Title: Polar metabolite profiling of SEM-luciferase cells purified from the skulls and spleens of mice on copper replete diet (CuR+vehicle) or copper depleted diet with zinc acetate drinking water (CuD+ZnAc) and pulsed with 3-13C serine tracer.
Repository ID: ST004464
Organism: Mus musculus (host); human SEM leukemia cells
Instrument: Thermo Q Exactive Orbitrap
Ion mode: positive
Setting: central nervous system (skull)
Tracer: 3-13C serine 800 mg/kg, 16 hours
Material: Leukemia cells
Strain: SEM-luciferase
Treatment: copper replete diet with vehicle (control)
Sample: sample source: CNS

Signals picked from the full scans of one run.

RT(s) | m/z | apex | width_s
749 | 712.473 | 9.3e4 | 8
750 | 705.906 | 1.0e5 | 15
751 | 142.938 | 1.6e5 | 51
751 | 827.724 | 1.3e5 | 18
751 | 334.063 | 1.3e5 | 11
757 | 988.858 | 1.8e5 | 15
757 | 128.106 | 1.2e5 | 48
757 | 412.918 | 1.1e5 | 41
759 | 446.069 | 2.3e5 | 14
759 | 386.073 | 1.4e5 | 13
760 | 115.086 | 1.2e6 | 26
760 | 988.505 | 2.6e5 | 32
760 | 712.472 | 1.3e5 | 23
760 | 368.079 | 9.3e4 | 168
761 | 472.311 | 9.6e4 | 78
762 | 70.065 | 2.1e5 | 27
762 | 710.618 | 1.8e5 | 13
762 | 618.165 | 1.5e5 | 60
763 | 137.070 | 4.0e5 | 79
763 | 390.939 | 3.8e5 | 26
763 | 309.029 | 3.2e5 | 191
763 | 256.999 | 1.8e5 | 13
763 | 119.085 | 1.7e5 | 15
763 | 243.152 | 1.5e5 | 16
764 | 563.944 | 6.2e5 | 14
764 | 567.930 | 3.3e5 | 16
764 | 293.088 | 2.8e5 | 16
764 | 255.091 | 2.7e5 | 65
764 | 604.970 | 2.6e5 | 15
764 | 988.684 | 2.2e5 | 20
764 | 382.111 | 1.8e5 | 96
764 | 561.920 | 1.5e5 | 13
764 | 656.054 | 1.4e5 | 9
764 | 177.086 | 1.1e5 | 61
764 | 547.931 | 1.1e5 | 19
764 | 473.235 | 1.1e5 | 179
764 | 585.925 | 1.1e5 | 12
764 | 215.079 | 1.0e5 | 18
764 | 198.075 | 1.0e5 | 74
764 | 465.984 | 9.3e4 | 15
